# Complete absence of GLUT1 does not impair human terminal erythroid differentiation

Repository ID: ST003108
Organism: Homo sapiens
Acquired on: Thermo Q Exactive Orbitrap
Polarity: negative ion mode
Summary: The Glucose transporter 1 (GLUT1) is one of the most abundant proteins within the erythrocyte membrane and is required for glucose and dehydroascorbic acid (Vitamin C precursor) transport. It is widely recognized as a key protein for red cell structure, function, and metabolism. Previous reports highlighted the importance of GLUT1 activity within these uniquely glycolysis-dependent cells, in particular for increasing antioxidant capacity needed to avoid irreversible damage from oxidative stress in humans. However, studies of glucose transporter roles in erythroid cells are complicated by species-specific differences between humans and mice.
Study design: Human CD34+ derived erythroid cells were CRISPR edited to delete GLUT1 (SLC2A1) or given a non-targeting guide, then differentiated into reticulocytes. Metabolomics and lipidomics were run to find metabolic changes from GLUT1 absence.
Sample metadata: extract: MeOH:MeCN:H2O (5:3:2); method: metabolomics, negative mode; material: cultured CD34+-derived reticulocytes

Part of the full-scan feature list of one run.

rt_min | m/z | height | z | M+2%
2.26 | 221.1540 | 9.8e3 | - | -
2.26 | 528.2725 | 2.3e4 | - | -
2.26 | 489.3007 | 1.3e4 | - | -
2.27 | 381.1555 | 2.3e4 | - | -
2.27 | 909.5493 | 1.5e4 | - | -
2.27 | 327.2541 | 9.3e3 | - | -
2.27 | 217.0863 | 9.2e3 | - | -
2.28 | 750.4063 | 2.0e4 | - | -
2.28 | 311.2589 | 1.5e4 | - | -
2.28 | 723.3880 | 1.4e4 | - | -
2.28 | 241.0384 | 1.3e4 | - | -
2.28 | 371.0656 | 1.0e4 | - | -
2.28 | 150.8882 | 1.0e4 | - | -
2.28 | 162.9125 | 8.0e3 | - | -
2.28 | 593.3920 | 6.5e3 | - | -
2.28 | 505.2112 | 4.3e4 | - | -
2.28 | 459.2055 | 3.2e4 | - | -
2.28 | 671.4165 | 3.1e4 | 1 | -
2.28 | 687.4110 | 3.1e4 | - | -
2.28 | 468.2339 | 1.4e4 | - | -
2.28 | 223.1332 | 6.6e3 | - | -
2.29 | 234.1494 | 2.1e4 | - | -
2.29 | 573.0904 | 8.4e3 | - | -
2.30 | 295.2276 | 6.6e4 | 1 | -
2.30 | 343.2669 | 3.4e4 | - | -
2.30 | 363.1845 | 3.0e4 | - | -
2.30 | 299.0437 | 2.8e4 | - | -
2.30 | 381.1954 | 2.3e4 | - | -
2.30 | 509.2602 | 1.9e4 | - | -
2.30 | 353.2080 | 1.8e4 | - | -
2.30 | 345.2828 | 1.6e4 | - | -
2.30 | 597.3677 | 1.6e4 | - | -
2.30 | 315.2536 | 1.3e4 | - | -
2.30 | 144.1097 | 1.1e4 | - | -
2.30 | 309.2432 | 1.0e4 | - | -
2.30 | 368.2180 | 9.5e3 | - | -
2.30 | 193.0860 | 9.0e3 | - | -
2.30 | 548.4247 | 8.9e3 | - | -
2.30 | 611.4022 | 8.8e3 | - | -
2.30 | 365.0880 | 8.7e3 | - | -
2.30 | 689.4957 | 8.7e3 | - | -
2.30 | 225.0312 | 7.7e3 | - | -
2.30 | 313.2748 | 6.9e3 | - | -
2.30 | 433.2623 | 6.7e3 | - | -
2.30 | 161.0442 | 6.6e3 | - | -
2.30 | 158.0810 | 6.1e3 | - | -
2.30 | 299.2225 | 3.7e4 | - | -
2.30 | 405.3037 | 2.5e4 | - | -
2.30 | 264.1603 | 2.3e4 | - | -
2.30 | 227.0558 | 1.1e4 | - | -
2.30 | 236.1049 | 7.8e3 | - | -
2.30 | 331.2840 | 7.5e3 | - | -
2.30 | 561.3794 | 5.4e3 | - | -
2.31 | 118.8982 | 1.1e4 | - | -
2.31 | 185.1173 | 1.1e4 | - | -
2.31 | 173.1171 | 9.6e3 | - | -
2.31 | 367.1607 | 8.2e3 | - | -
2.31 | 101.0592 | 7.4e3 | - | -
2.32 | 602.3332 | 5.4e4 | 1 | -
2.32 | 575.3138 | 3.2e4 | - | -
2.32 | 427.1821 | 8.6e3 | - | -
2.32 | 673.5627 | 2.0e4 | - | -
2.33 | 403.1796 | 5.4e4 | - | -
2.33 | 505.3747 | 5.3e4 | - | -
2.33 | 301.1658 | 3.9e4 | - | -
2.33 | 136.8973 | 2.0e4 | - | -
2.33 | 361.2776 | 1.9e4 | - | -
2.33 | 431.2191 | 1.8e4 | - | -
2.33 | 405.1224 | 1.6e4 | - | -
2.33 | 223.1332 | 9.3e3 | - | -
2.33 | 137.9852 | 6.9e3 | - | -
2.34 | 145.0493 | 2.4e4 | - | -
2.34 | 669.4015 | 1.9e4 | - | -
2.34 | 150.0006 | 1.0e4 | - | -
2.34 | 788.5449 | 9.1e3 | - | -
2.34 | 129.0178 | 8.3e3 | - | -
2.34 | 653.3583 | 8.0e3 | - | -
2.34 | 156.0653 | 7.2e3 | - | -
2.34 | 88.0388 | 5.3e3 | - | -
2.34 | 347.2590 | 3.5e4 | - | -
2.34 | 269.2483 | 1.3e4 | - | -
2.34 | 185.0809 | 1.3e4 | - | -
2.34 | 131.9888 | 1.3e4 | - | -
2.34 | 481.3018 | 1.1e4 | - | -
2.34 | 211.1331 | 1.0e4 | - | -
2.34 | 237.1854 | 8.8e3 | - | -
2.34 | 122.9742 | 8.3e3 | - | -
2.34 | 201.0759 | 8.1e3 | - | -
2.34 | 688.4140 | 6.2e3 | - | -
2.35 | 353.1985 | 6.2e4 | 1 | -
2.35 | 239.0767 | 3.1e4 | - | -
2.35 | 333.2432 | 3.1e4 | - | -
2.35 | 911.5649 | 2.7e4 | - | -
2.35 | 404.3280 | 2.3e4 | - | -
2.35 | 465.3069 | 2.3e4 | - | -
2.35 | 392.3194 | 1.3e4 | - | -
2.35 | 321.2430 | 1.3e4 | - | -
2.35 | 508.1914 | 1.2e4 | - | -
2.35 | 585.5279 | 1.1e4 | - | -
2.35 | 487.4185 | 9.6e3 | - | -
2.35 | 239.1283 | 9.5e3 | - | -
2.35 | 549.3831 | 9.1e3 | - | -
2.35 | 419.3003 | 9.0e3 | - | -
2.35 | 476.3848 | 8.4e3 | - | -
2.35 | 777.5612 | 8.1e3 | - | -
2.35 | 462.1163 | 7.9e3 | - | -
2.35 | 595.3718 | 7.7e3 | - | -
2.36 | 235.1698 | 3.0e4 | - | -
2.36 | 265.1806 | 2.7e4 | - | -
2.36 | 418.3434 | 2.3e4 | - | -
2.36 | 754.5019 | 8.3e3 | - | -
2.36 | 344.2702 | 8.1e3 | - | -
2.36 | 395.2076 | 3.4e4 | - | -
2.36 | 441.2131 | 1.7e4 | - | -
2.36 | 521.2192 | 1.4e4 | - | -
2.36 | 525.3098 | 1.2e4 | - | -
2.37 | 535.3500 | 1.4e4 | - | -
2.37 | 373.2774 | 1.4e4 | - | -
2.37 | 342.1761 | 1.3e4 | - | -
2.37 | 423.2699 | 1.2e4 | - | -
2.37 | 100.9660 | 1.1e4 | - | -
2.37 | 122.0313 | 8.9e3 | - | -
2.37 | 698.4701 | 6.3e4 | - | -
2.37 | 392.3083 | 5.1e4 | - | -
2.37 | 580.3592 | 3.8e4 | - | -
2.37 | 513.2369 | 1.9e4 | - | -
2.37 | 672.4544 | 1.7e4 | - | -
2.37 | 689.4954 | 1.0e4 | - | -
2.37 | 745.1377 | 9.0e3 | - | -
2.37 | 241.1077 | 8.8e3 | - | -
2.37 | 98.0231 | 8.6e3 | - | -
2.38 | 575.1743 | 6.4e4 | 1 | -
2.38 | 515.1529 | 2.3e4 | - | -
2.39 | 692.9735 | 7.6e3 | - | -
2.39 | 339.3264 | 5.7e4 | 1 | -
2.39 | 271.2278 | 5.5e4 | - | -
2.39 | 539.3387 | 4.5e4 | - | -
2.39 | 727.4427 | 2.4e4 | - | -
2.39 | 611.3288 | 1.6e4 | - | -
2.39 | 249.1857 | 1.5e4 | - | -
2.39 | 456.2703 | 1.3e4 | - | -
2.39 | 73.0278 | 1.1e4 | - | -
2.39 | 590.3827 | 1.0e4 | - | -
2.39 | 155.1066 | 8.7e3 | - | -
2.40 | 227.0215 | 4.7e4 | - | -
2.40 | 285.0647 | 3.1e4 | - | -
2.40 | 741.5240 | 2.4e4 | - | -
2.40 | 752.5513 | 2.4e4 | - | -
2.40 | 225.0614 | 2.4e4 | - | -
2.40 | 301.2170 | 2.1e4 | - | -
2.40 | 536.4067 | 2.0e4 | - | -
2.40 | 745.5531 | 1.3e4 | - | -
2.40 | 593.3924 | 1.3e4 | - | -
2.40 | 378.2756 | 1.2e4 | - | -
2.40 | 796.5129 | 1.1e4 | - | -
2.40 | 793.5562 | 1.0e4 | - | -
2.40 | 243.0529 | 5.3e4 | - | -
2.40 | 724.4857 | 3.8e4 | - | -
2.40 | 501.0870 | 3.2e4 | - | -
2.40 | 524.1112 | 1.7e4 | - | -
2.40 | 843.5499 | 1.5e4 | - | -
2.40 | 705.4789 | 1.3e4 | - | -
2.40 | 864.4483 | 1.2e4 | - | -
2.40 | 801.5031 | 1.1e4 | - | -
2.40 | 754.5755 | 1.1e4 | - | -
2.40 | 780.5191 | 1.1e4 | - | -
2.40 | 237.1492 | 1.0e4 | - | -
2.40 | 847.5819 | 9.9e3 | - | -
2.40 | 715.5105 | 9.7e3 | - | -
2.40 | 159.9411 | 7.9e3 | - | -
2.41 | 697.9646 | 3.2e4 | - | -
2.41 | 838.4324 | 2.8e4 | - | -
2.41 | 704.5979 | 1.8e4 | - | -
2.41 | 744.5514 | 1.6e4 | - | -
2.41 | 788.5448 | 1.6e4 | - | -
2.41 | 309.2432 | 1.5e4 | - | -
2.41 | 581.3569 | 1.4e4 | - | -
2.41 | 596.1208 | 1.2e4 | - | -
2.41 | 117.0542 | 1.1e4 | - | -
2.41 | 331.2839 | 9.2e3 | - | -
2.41 | 466.3100 | 7.8e3 | - | -
2.42 | 329.2879 | 6.0e4 | - | -
2.42 | 642.5751 | 4.5e4 | - | -
2.42 | 377.2729 | 3.9e4 | - | -
2.42 | 378.2924 | 3.7e4 | - | -
2.42 | 507.1900 | 3.4e4 | 1 | -
2.42 | 785.6696 | 3.0e4 | 1 | -
2.42 | 831.5946 | 2.6e4 | 1 | -
2.42 | 473.2198 | 2.0e4 | - | -
2.42 | 595.1207 | 1.9e4 | - | -
2.42 | 684.9565 | 1.9e4 | - | -
2.42 | 198.0632 | 1.8e4 | - | -
2.42 | 251.2014 | 1.6e4 | - | -
2.42 | 427.2186 | 1.4e4 | - | -
2.42 | 744.1398 | 1.3e4 | - | -
2.42 | 118.8982 | 1.1e4 | - | -
2.42 | 613.5590 | 1.1e4 | - | -
2.42 | 397.3322 | 1.1e4 | - | -
2.42 | 99.9241 | 5.1e4 | - | -
2.42 | 215.0506 | 5.0e4 | - | -
2.42 | 618.4842 | 4.5e4 | 1 | -
2.42 | 379.2138 | 2.0e4 | - | -
2.42 | 397.2232 | 1.9e4 | - | -
2.42 | 311.2589 | 1.7e4 | - | -
2.42 | 527.2528 | 1.7e4 | - | -
2.42 | 283.2276 | 1.0e4 | - | -
2.42 | 118.0283 | 6.7e3 | - | -
2.43 | 339.2900 | 4.9e4 | - | -
2.43 | 543.4808 | 2.0e4 | - | -
2.44 | 723.4785 | 2.7e4 | - | -
2.44 | 745.1383 | 9.0e3 | - | -
2.44 | 187.0965 | 6.2e4 | - | -
2.44 | 575.3139 | 2.7e4 | - | -
2.44 | 199.1331 | 2.0e4 | - | -
2.44 | 509.3271 | 1.8e4 | - | -
2.44 | 755.3463 | 1.2e4 | - | -
2.45 | 537.3215 | 3.4e4 | - | -
2.45 | 347.1530 | 3.2e4 | - | -
2.45 | 688.4928 | 2.2e4 | - | -
2.45 | 686.9712 | 2.2e4 | - | -
2.45 | 387.2932 | 1.9e4 | - | -
2.45 | 330.2911 | 1.5e4 | - | -
2.45 | 431.3174 | 1.2e4 | - | -
2.45 | 535.3512 | 1.1e4 | - | -
2.45 | 159.1014 | 9.9e3 | - | -
2.45 | 487.4184 | 8.9e3 | - | -
2.45 | 215.1282 | 8.4e3 | - | -
2.46 | 306.1345 | 1.7e4 | - | -
2.46 | 371.0655 | 1.1e4 | - | -
2.46 | 173.0808 | 6.2e4 | - | -
2.46 | 277.2169 | 4.0e4 | - | -
2.46 | 696.4550 | 1.2e4 | - | -
2.46 | 409.2621 | 1.2e4 | - | -
2.46 | 287.9941 | 9.7e3 | - | -
2.46 | 162.9125 | 8.6e3 | - | -
2.46 | 117.0178 | 8.1e3 | - | -
2.47 | 582.5100 | 3.5e4 | 1 | -
2.47 | 743.5426 | 2.6e4 | - | -
2.47 | 596.5254 | 2.3e4 | 1 | -
2.47 | 405.2860 | 1.8e4 | - | -
2.47 | 806.5830 | 1.6e4 | - | -
2.47 | 392.3195 | 1.2e4 | - | -
2.47 | 142.9235 | 8.4e3 | - | -
2.47 | 221.0813 | 7.5e3 | - | -
2.47 | 187.1330 | 6.2e3 | - | -
2.48 | 327.2326 | 3.2e4 | - | -
2.48 | 528.3090 | 3.0e4 | - | -
2.48 | 275.2376 | 2.1e4 | - | -
2.48 | 572.4811 | 1.8e4 | - | -
2.48 | 599.5004 | 1.3e4 | - | -
2.48 | 888.5683 | 2.4e4 | - | -
2.48 | 327.2540 | 1.0e4 | - | -
2.48 | 709.9649 | 9.3e3 | - | -
2.48 | 156.0654 | 9.2e3 | - | -
2.48 | 596.1210 | 7.3e3 | - | -
2.49 | 239.2011 | 6.3e4 | - | -
2.49 | 640.3519 | 4.7e4 | 1 | -
2.49 | 327.1811 | 1.8e4 | - | -
2.49 | 144.0441 | 1.7e4 | - | -
2.49 | 239.1284 | 1.3e4 | - | -
2.49 | 122.9742 | 9.8e3 | - | -
2.49 | 100.9660 | 9.4e3 | - | -
2.49 | 241.1078 | 8.6e3 | - | -
2.49 | 211.1332 | 8.5e3 | - | -
2.49 | 819.4963 | 7.7e3 | - | -
2.49 | 197.0135 | 7.4e3 | - | -
2.50 | 397.2229 | 2.4e4 | - | -
2.50 | 556.3039 | 9.2e3 | - | -
2.50 | 595.3719 | 8.3e3 | - | -
2.51 | 477.2641 | 4.2e4 | - | -
2.51 | 250.1444 | 2.3e4 | - | -
2.51 | 828.5674 | 1.5e4 | - | -
2.51 | 521.2190 | 9.3e3 | - | -
2.51 | 715.6097 | 9.2e3 | - | -
2.52 | 844.6070 | 2.2e4 | - | -
2.52 | 913.5812 | 1.4e4 | - | -
2.52 | 431.2193 | 9.7e3 | - | -
2.52 | 307.0774 | 7.5e3 | - | -
2.53 | 361.2626 | 5.3e4 | - | -
2.53 | 325.2857 | 3.7e4 | - | -
2.53 | 464.2775 | 3.4e4 | 1 | -
2.53 | 388.2816 | 2.4e4 | - | -
2.53 | 363.2596 | 1.8e4 | - | -
2.53 | 118.0283 | 9.0e3 | - | -
2.53 | 88.0388 | 8.1e3 | - | -
2.53 | 689.4957 | 7.8e3 | - | -
2.54 | 826.5600 | 6.5e4 | 1 | -
2.54 | 805.5793 | 4.6e4 | - | -
2.54 | 122.0314 | 8.7e3 | - | -
2.54 | 804.6120 | 7.5e3 | - | -
2.54 | 754.5758 | 7.5e3 | - | -
2.54 | 548.4243 | 7.2e3 | - | -
2.55 | 786.5304 | 2.3e4 | - | -
2.55 | 743.1392 | 1.8e4 | - | -
2.55 | 159.0287 | 8.3e3 | - | -
2.55 | 555.2658 | 6.9e3 | - | -
2.55 | 113.0593 | 8.7e3 | - | -
2.55 | 271.2277 | 8.3e3 | - | -
2.55 | 816.4489 | 8.1e3 | - | -
2.55 | 159.1015 | 7.4e3 | - | -
2.56 | 478.2937 | 2.3e4 | - | -
2.56 | 187.0602 | 7.5e3 | - | -
2.56 | 144.1098 | 6.9e3 | - | -
2.56 | 219.1019 | 6.8e3 | - | -
2.56 | 207.1382 | 6.0e3 | - | -
2.57 | 136.8973 | 1.9e4 | - | -
2.57 | 295.1888 | 1.1e4 | - | -
2.57 | 393.3121 | 9.4e3 | - | -
2.57 | 145.0493 | 8.0e3 | - | -
2.57 | 399.3225 | 3.5e4 | - | -
2.57 | 415.2337 | 1.0e4 | - | -
2.57 | 367.2436 | 9.6e3 | - | -
2.59 | 306.1345 | 3.8e4 | - | -
2.59 | 329.2484 | 2.9e4 | - | -
2.59 | 247.1699 | 2.0e4 | - | -
2.59 | 729.5628 | 1.5e4 | - | -
2.59 | 736.5268 | 1.2e4 | - | -
2.59 | 765.5592 | 1.1e4 | - | -
2.59 | 914.5854 | 1.0e4 | - | -
2.59 | 852.5734 | 9.5e3 | - | -
2.59 | 850.4693 | 9.4e3 | - | -
2.59 | 353.1996 | 7.7e3 | - | -
2.59 | 719.5341 | 2.0e4 | - | -
2.59 | 820.5629 | 1.3e4 | - | -
2.59 | 760.5133 | 1.3e4 | - | -
2.59 | 847.5816 | 1.0e4 | - | -
2.59 | 663.4875 | 8.9e3 | - | -
2.59 | 503.2084 | 8.0e3 | - | -
2.59 | 653.4589 | 7.4e3 | - | -
2.59 | 352.2043 | 7.0e3 | - | -
2.60 | 461.1155 | 4.0e4 | 1 | -
2.60 | 446.2409 | 2.8e4 | - | -
2.60 | 816.5308 | 2.4e4 | - | -
2.60 | 341.2695 | 2.0e4 | - | -
2.60 | 787.5322 | 1.6e4 | - | -
2.60 | 452.2935 | 1.3e4 | - | -
2.60 | 507.1208 | 1.3e4 | - | -
2.60 | 476.3851 | 1.0e4 | - | -
2.60 | 819.4951 | 9.4e3 | - | -
2.60 | 866.4626 | 9.3e3 | - | -
2.60 | 539.3250 | 9.1e3 | - | -
2.60 | 709.5057 | 7.3e3 | - | -
2.60 | 150.0078 | 7.2e3 | - | -
2.60 | 100.9243 | 6.7e3 | - | -
2.61 | 698.9721 | 5.4e4 | - | -
2.61 | 840.5747 | 4.9e4 | 1 | 17
2.61 | 724.9877 | 4.6e4 | - | -
2.61 | 818.5919 | 4.6e4 | - | -
2.61 | 710.9722 | 4.5e4 | - | -
2.61 | 697.4620 | 4.5e4 | - | -
2.61 | 839.5632 | 4.5e4 | - | -
2.61 | 746.5132 | 4.0e4 | - | -
2.61 | 712.9871 | 3.2e4 | - | -
2.61 | 594.3741 | 3.0e4 | 1 | -
2.61 | 690.5805 | 2.8e4 | - | -
2.61 | 762.5868 | 2.8e4 | - | -
2.61 | 910.4540 | 2.3e4 | 1 | -
2.61 | 583.5123 | 2.3e4 | - | -
2.61 | 387.2028 | 1.7e4 | - | -
2.61 | 733.5501 | 1.5e4 | - | -
2.61 | 754.5749 | 1.3e4 | - | -
2.61 | 692.9721 | 1.3e4 | - | -
2.61 | 864.4478 | 1.2e4 | - | -
2.61 | 814.5498 | 9.9e3 | - | -
2.61 | 862.5566 | 9.5e3 | - | -
2.61 | 779.5619 | 9.0e3 | - | -
2.61 | 787.6730 | 8.2e3 | - | -
2.61 | 145.0857 | 7.8e3 | - | -
2.61 | 487.4187 | 6.8e3 | - | -
2.61 | 101.0592 | 6.7e3 | - | -
2.61 | 419.3007 | 2.5e4 | - | -
2.61 | 409.2716 | 1.3e4 | - | -
2.61 | 369.3007 | 1.0e4 | - | -
2.61 | 257.1027 | 6.5e3 | - | -
2.61 | 586.5314 | 6.4e3 | - | -
2.61 | 127.0386 | 6.1e3 | - | -
2.62 | 433.3162 | 1.0e4 | - | -
2.62 | 159.9412 | 8.4e3 | - | -
2.62 | 365.0879 | 7.4e3 | - | -
2.63 | 297.2431 | 4.5e4 | - | -
2.63 | 341.1969 | 2.9e4 | - | -
2.63 | 434.3179 | 4.5e4 | 1 | -
2.63 | 570.3435 | 4.5e4 | - | -
2.63 | 725.5285 | 8.6e3 | - | -
2.63 | 584.5155 | 8.6e3 | - | -
2.63 | 214.8586 | 6.7e3 | - | -
2.64 | 761.5814 | 6.3e4 | - | -
2.64 | 748.5685 | 4.8e4 | 1 | -
2.64 | 830.5915 | 4.0e4 | - | -
2.64 | 819.5954 | 2.1e4 | - | -
2.64 | 822.5678 | 1.5e4 | - | -
2.64 | 162.9125 | 1.2e4 | - | -
2.64 | 159.0286 | 1.0e4 | - | -
2.64 | 229.1076 | 7.5e3 | - | -
2.64 | 215.0320 | 6.7e3 | - | -
2.65 | 809.5166 | 5.9e4 | - | -
2.65 | 452.2781 | 3.3e4 | - | -
2.65 | 74.9891 | 2.3e4 | - | -
2.65 | 778.5616 | 1.5e4 | - | -
2.65 | 817.5345 | 1.5e4 | 1 | -
